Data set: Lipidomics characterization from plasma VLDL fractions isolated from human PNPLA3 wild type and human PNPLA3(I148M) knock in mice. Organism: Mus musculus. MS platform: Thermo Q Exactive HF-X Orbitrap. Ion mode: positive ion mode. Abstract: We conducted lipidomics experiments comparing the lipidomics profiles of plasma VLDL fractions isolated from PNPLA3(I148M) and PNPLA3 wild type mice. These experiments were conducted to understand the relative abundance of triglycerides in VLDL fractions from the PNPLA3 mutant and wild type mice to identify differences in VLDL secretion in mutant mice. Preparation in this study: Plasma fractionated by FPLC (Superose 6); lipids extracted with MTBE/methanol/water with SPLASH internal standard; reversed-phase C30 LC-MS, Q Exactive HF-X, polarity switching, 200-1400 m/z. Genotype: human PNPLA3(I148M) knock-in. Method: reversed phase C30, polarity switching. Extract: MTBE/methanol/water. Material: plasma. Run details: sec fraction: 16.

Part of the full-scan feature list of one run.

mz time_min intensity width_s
301.1621 20.77 2.2e5 29
211.6842 20.77 2.2e5 4
295.2128 20.77 1.8e5 92
825.6950 20.79 4.4e5 11
266.1474 20.79 2.6e5 47
343.2241 20.79 2.5e5 69
257.1607 20.79 2.4e5 91
205.0748 20.79 2.3e5 250
889.7986 20.79 2.0e5 5
373.1832 20.79 2.0e5 47
281.1595 20.79 1.4e5 5
934.7863 20.80 4.1e5 6
746.6609 20.80 2.7e5 31
512.3012 20.80 2.5e5 21
323.1825 20.80 2.2e5 40
224.8232 20.82 3.5e5 5
1055.8944 20.82 3.4e5 3
259.1401 20.82 3.1e5 304
319.2843 20.82 2.6e5 113
211.6900 20.82 2.0e5 4
210.0847 20.82 1.6e5 8
954.8131 20.83 4.5e5 4
224.6983 20.83 4.4e5 6
224.8186 20.83 4.3e5 10
224.9422 20.83 4.0e5 7
601.5192 20.83 2.8e5 4
224.9489 20.83 2.8e5 6
265.2022 20.83 2.7e5 25
968.8848 20.83 2.7e5 7
345.1884 20.83 2.2e5 178
201.1598 20.83 2.1e5 194
209.1649 20.83 2.0e5 19
378.3205 20.83 1.6e5 13
293.1968 20.83 1.6e5 9
914.8137 20.85 4.3e5 6
231.1451 20.85 3.4e5 210
283.2128 20.85 3.0e5 31
209.1536 20.85 3.0e5 65
964.9101 20.85 2.7e5 36
990.8665 20.85 2.5e5 25
269.1604 20.85 2.3e5 155
240.1454 20.85 2.3e5 83
855.7428 20.85 2.2e5 4
244.1405 20.85 2.2e5 21
222.1347 20.85 2.2e5 12
453.3977 20.85 2.1e5 11
213.0865 20.85 2.0e5 10
533.5405 20.85 1.9e5 7
769.6921 20.85 1.9e5 4
286.2376 20.85 1.7e5 24
256.2269 20.85 1.6e5 9
228.1898 20.85 1.6e5 9
319.1725 20.86 4.0e5 304
589.6033 20.86 3.1e5 69
265.1656 20.86 2.9e5 49
913.7984 20.86 2.9e5 12
885.7739 20.86 2.8e5 6
390.2979 20.86 2.7e5 76
388.2542 20.86 2.5e5 176
232.1545 20.86 2.4e5 95
226.0991 20.86 2.3e5 157
321.2642 20.86 2.2e5 5
953.8206 20.86 2.1e5 8
246.1205 20.86 1.9e5 19
212.1758 20.86 1.8e5 15
339.2138 20.86 1.4e5 19
333.1881 20.88 3.7e5 129
991.7691 20.88 3.7e5 6
993.7810 20.88 3.6e5 5
415.3032 20.88 2.9e5 325
269.1971 20.88 2.5e5 132
719.6501 20.88 2.1e5 37
327.1776 20.88 2.0e5 188
210.1602 20.88 1.9e5 44
224.1501 20.88 1.7e5 7
311.1826 20.88 1.6e5 18
730.6577 20.88 1.5e5 8
271.2266 20.89 3.0e5 176
759.6736 20.89 2.8e5 70
665.5992 20.89 2.5e5 23
373.1830 20.89 2.3e5 7
219.1450 20.89 2.1e5 19
430.3643 20.89 2.0e5 27
765.7195 20.89 1.9e5 16
270.1424 20.89 1.8e5 68
453.3249 20.89 1.6e5 3
229.1992 20.90 3.0e5 162
202.1436 20.90 1.9e5 40
340.3323 20.90 1.8e5 15
661.6615 20.92 2.0e5 57
771.6683 20.92 1.7e5 7
283.1872 20.92 1.5e5 11
262.0503 20.92 1.5e5 5
432.2807 20.93 2.0e5 14
551.2406 20.93 1.9e5 12
204.1594 20.93 1.7e5 14
705.5861 20.95 4.6e5 11
815.7822 20.95 3.8e5 5
943.7212 20.95 3.5e5 7
808.7392 20.95 3.2e5 17
230.6914 20.95 2.8e5 5
243.1565 20.95 2.3e5 16
837.5924 20.95 1.8e5 5
230.6984 20.95 1.8e5 4
230.9423 20.95 1.7e5 3
255.1450 20.95 1.4e5 7
207.1493 20.96 1.4e5 11
910.7865 20.98 4.6e5 7
210.0985 20.98 1.8e5 5
365.1923 20.98 1.7e5 11
409.1984 20.98 1.7e5 14
320.2558 20.98 1.7e5 12
284.2947 20.98 1.6e5 5
591.5649 20.98 1.4e5 11
689.6929 20.99 1.6e5 14
475.3936 20.99 1.5e5 11
483.2723 20.99 1.4e5 9
891.7422 21.01 3.3e5 11
979.7718 21.01 2.6e5 5
266.1727 21.01 2.5e5 15
957.8241 21.01 1.9e5 9
215.1390 21.01 1.8e5 16
288.1303 21.01 1.6e5 5
931.8096 21.02 2.9e5 7
266.1965 21.02 2.0e5 190
219.0858 21.02 1.8e5 14
969.8878 21.02 1.7e5 7
221.1012 21.02 1.7e5 14
341.2661 21.04 3.1e5 18
214.1299 21.04 3.1e5 162
220.1058 21.04 2.0e5 9
702.5370 21.04 1.8e5 12
453.3254 21.04 1.7e5 5
277.2020 21.04 1.5e5 11
615.4880 21.04 1.3e5 5
517.2566 21.05 4.0e5 140
839.7110 21.05 3.5e5 6
272.1548 21.05 2.6e5 16
989.8650 21.05 2.6e5 11
696.6288 21.05 2.5e5 4
437.1933 21.05 2.2e5 11
425.3664 21.05 2.1e5 430
287.1466 21.05 1.9e5 15
533.5408 21.05 1.8e5 11
744.6744 21.05 1.7e5 12
409.3718 21.05 1.6e5 9
313.1984 21.05 1.6e5 7
760.6665 21.07 4.0e5 69
344.1762 21.07 3.6e5 17
955.7705 21.07 3.1e5 8
356.2851 21.07 2.0e5 14
222.1348 21.07 1.6e5 7
407.3346 21.07 1.5e5 5
740.7025 21.07 1.3e5 7
912.8026 21.08 3.6e5 8
339.1388 21.08 3.0e5 25
1020.8434 21.08 1.9e5 4
686.4400 21.08 1.6e5 9
770.6910 21.10 2.3e5 25
201.1598 21.10 2.2e5 10
331.2091 21.10 1.4e5 10
743.6786 21.10 1.4e5 4
372.2803 21.11 1.7e5 5
374.3027 21.12 3.9e5 143
986.8903 21.12 3.2e5 16
289.1621 21.12 2.4e5 199
213.0868 21.12 2.1e5 6
210.0986 21.12 1.6e5 4
245.1608 21.12 1.6e5 6
444.3237 21.12 1.5e5 7
268.1399 21.12 1.5e5 13
943.8072 21.14 3.7e5 5
263.1493 21.14 2.6e5 15
202.1381 21.14 2.4e5 68
1021.8506 21.14 2.2e5 8
243.1092 21.15 4.3e5 90
229.1547 21.15 4.3e5 343
251.1250 21.15 1.7e5 8
231.1351 21.17 2.6e5 11
569.5414 21.18 3.5e5 4
272.9694 21.18 3.2e5 9
665.5986 21.18 3.1e5 8
227.2118 21.18 3.0e5 67
212.1941 21.20 3.6e5 4
408.3321 21.20 2.8e5 8
421.3516 21.20 2.1e5 53
244.1656 21.21 3.6e5 101
229.1659 21.21 3.5e5 14
748.5255 21.23 4.3e5 9
203.1390 21.23 4.3e5 110
921.7320 21.23 4.0e5 3
225.4529 21.24 4.5e5 6
968.8436 21.24 4.3e5 5
415.2110 21.24 3.8e5 12
686.6576 21.24 3.4e5 15
212.1757 21.24 3.1e5 15
301.4879 21.24 2.8e5 8
339.0513 21.25 4.2e5 17
345.1882 21.25 3.3e5 8
243.1814 21.25 2.8e5 17
425.3661 21.25 2.6e5 21
281.1596 21.25 2.4e5 10
263.1250 21.27 4.8e5 18
512.3011 21.27 3.7e5 20
658.5106 21.27 3.2e5 33
313.1618 21.27 2.4e5 43
995.7966 21.28 4.1e5 5
290.2338 21.28 3.8e5 10
993.7819 21.28 3.7e5 6
420.3319 21.28 2.4e5 24
267.1567 21.28 2.3e5 16
271.1763 21.28 2.3e5 9
212.1943 21.30 4.8e5 5
505.5092 21.30 3.3e5 4
315.1774 21.30 3.3e5 415
212.4446 21.30 3.0e5 4
321.2643 21.30 2.4e5 7
869.7001 21.31 4.0e5 7
363.3103 21.31 4.0e5 21
964.9093 21.31 3.8e5 14
212.4389 21.31 3.4e5 3
309.2282 21.31 3.0e5 8
267.1436 21.31 2.9e5 12
248.1353 21.31 2.6e5 35
276.1191 21.31 2.1e5 19
257.1607 21.31 1.9e5 20
968.8846 21.33 2.4e5 17
215.1755 21.33 2.2e5 17
268.1397 21.33 2.1e5 5
589.6036 21.33 1.9e5 4
540.4476 21.34 2.9e5 66
814.7155 21.34 2.0e5 17
372.2802 21.34 1.8e5 19
912.8007 21.36 4.2e5 12
921.7317 21.36 2.5e5 4
325.1979 21.36 2.3e5 6
214.2165 21.36 2.1e5 48
365.1922 21.36 1.4e5 13
294.9389 21.37 2.0e5 15
356.2854 21.37 1.8e5 16
225.2072 21.37 1.6e5 5
222.1348 21.37 1.5e5 4
551.2409 21.39 2.7e5 17
266.1965 21.39 1.9e5 14
385.3469 21.40 2.5e5 4
887.7916 21.40 2.4e5 4
341.1935 21.40 1.9e5 7
794.6998 21.40 1.7e5 4
469.3933 21.40 1.5e5 13
453.3984 21.40 1.3e5 6
367.3363 21.42 2.3e5 5
320.2559 21.42 1.6e5 13
933.8242 21.43 2.8e5 4
728.6191 21.43 2.5e5 5
305.1575 21.43 1.3e5 5
955.7727 21.45 3.8e5 6
1021.8555 21.45 1.9e5 4
295.2128 21.45 1.8e5 16
378.3213 21.45 1.5e5 13
214.1802 21.45 1.5e5 11
261.1962 21.45 1.4e5 10
357.1519 21.45 1.2e5 7
365.1359 21.48 2.9e5 18
841.7259 21.48 2.6e5 6
659.6047 21.48 2.5e5 15
799.6511 21.48 2.1e5 7
265.1267 21.48 1.9e5 14
329.1935 21.48 1.7e5 18
323.1826 21.48 1.7e5 18
432.2806 21.48 1.7e5 17
311.2557 21.48 1.6e5 13
281.1596 21.48 1.5e5 5
304.1212 21.48 1.5e5 9
689.6434 21.48 1.4e5 7
235.1181 21.48 1.2e5 5
219.1450 21.49 2.9e5 19
233.0787 21.49 2.6e5 89
243.1565 21.49 1.8e5 16
917.8334 21.49 1.8e5 4
457.2773 21.49 1.7e5 13
341.1571 21.49 1.7e5 13
743.6778 21.49 1.6e5 13
979.8493 21.49 1.5e5 11
667.6631 21.49 1.4e5 8
618.6385 21.49 1.3e5 7
929.7584 21.51 3.6e5 5
815.7142 21.51 2.6e5 12
959.8414 21.51 2.4e5 11
221.1012 21.51 2.2e5 84
227.1867 21.51 2.1e5 20
409.1982 21.51 2.0e5 18
686.4398 21.51 1.7e5 13
740.7020 21.51 1.6e5 12
969.8916 21.51 1.4e5 9
283.0803 21.52 2.6e5 19
308.2432 21.52 2.0e5 14
725.6881 21.52 1.8e5 5
204.1241 21.52 1.4e5 7
437.1936 21.54 2.2e5 20
524.3674 21.54 1.5e5 5
409.3719 21.54 1.4e5 5
705.5907 21.55 2.3e5 85
990.8658 21.55 2.3e5 41
287.1466 21.55 2.1e5 17
254.1611 21.55 2.0e5 13
231.1200 21.55 2.0e5 18
301.1261 21.55 1.7e5 13
444.3236 21.55 1.6e5 13
563.5339 21.55 1.4e5 9
257.1360 21.57 1.4e5 7
271.1763 21.58 1.6e5 6
858.7924 21.60 2.5e5 5
381.3404 21.60 1.9e5 8
761.6723 21.60 1.8e5 14
453.3251 21.60 1.6e5 19
518.2599 21.61 1.5e5 13
765.7195 21.61 1.4e5 7
225.6993 21.62 3.8e5 11
224.8193 21.62 3.5e5 11
923.7460 21.62 3.5e5 12
527.4352 21.62 3.3e5 90
496.3850 21.62 2.1e5 20
309.2035 21.62 1.7e5 13
210.0986 21.62 1.6e5 17
407.3352 21.62 1.6e5 14
916.8288 21.64 4.0e5 6
859.7630 21.64 3.8e5 10
224.8233 21.64 3.5e5 6
225.7061 21.64 3.0e5 12
995.8011 21.64 3.0e5 6
309.1305 21.64 2.9e5 85
357.1519 21.64 2.5e5 22
225.9503 21.64 2.4e5 11
225.9567 21.64 2.4e5 9
970.8601 21.64 2.3e5 10
321.2643 21.64 2.2e5 70
311.1826 21.64 2.2e5 19
248.1869 21.64 2.0e5 20
281.1595 21.64 1.8e5 29
323.2190 21.64 1.6e5 9
240.1453 21.64 1.5e5 5
785.6881 21.65 3.3e5 17
266.1475 21.65 2.9e5 121
1071.9400 21.65 2.4e5 12
430.3642 21.65 2.0e5 85
272.1855 21.65 1.9e5 4
325.2599 21.65 1.8e5 11
547.2886 21.65 1.6e5 8
905.7575 21.67 4.0e5 6
323.1452 21.67 2.3e5 24
291.2538 21.67 2.1e5 41
408.3321 21.67 2.0e5 41
769.6913 21.67 1.8e5 6
774.6921 21.68 4.6e5 250
337.1045 21.68 3.8e5 88
746.6607 21.68 3.5e5 17
259.1401 21.68 3.1e5 36
871.7166 21.68 3.0e5 5
740.5779 21.68 2.0e5 14
212.6919 21.70 3.3e5 7
551.5037 21.70 3.3e5 7
212.6980 21.70 2.4e5 6
571.4615 21.70 2.1e5 83
337.2342 21.70 1.8e5 26
222.1348 21.70 1.7e5 18
212.9485 21.70 1.6e5 4
213.0982 21.71 3.9e5 213
373.1832 21.71 2.0e5 35
271.1764 21.71 1.7e5 33
341.2297 21.71 1.6e5 10
542.4267 21.73 2.7e5 90
892.8261 21.73 2.0e5 5
384.3472 21.73 2.0e5 6
739.7047 21.73 1.8e5 6
311.1447 21.73 1.7e5 28
297.1671 21.73 1.6e5 43
725.6879 21.74 2.4e5 62
958.8455 21.74 2.4e5 4
702.5369 21.74 2.2e5 9
255.2178 21.74 1.9e5 38
669.6288 21.74 1.9e5 12
372.2802 21.74 1.8e5 22
518.2600 21.74 1.6e5 4
343.2242 21.76 2.3e5 34
365.1923 21.76 1.7e5 21
364.3421 21.77 3.6e5 408
311.1827 21.77 1.5e5 7
325.1616 21.79 2.3e5 61
262.0503 21.79 1.7e5 4
248.1120 21.79 1.5e5 20
453.3981 21.80 1.4e5 6
739.5725 21.82 3.7e5 88
735.6382 21.82 1.7e5 15
769.6924 21.82 1.5e5 5
440.3143 21.82 1.2e5 4
313.9962 21.83 1.9e5 43
207.1492 21.83 1.7e5 29
313.1981 21.83 1.2e5 4
254.1609 21.83 1.2e5 8
356.2853 21.84 2.3e5 58
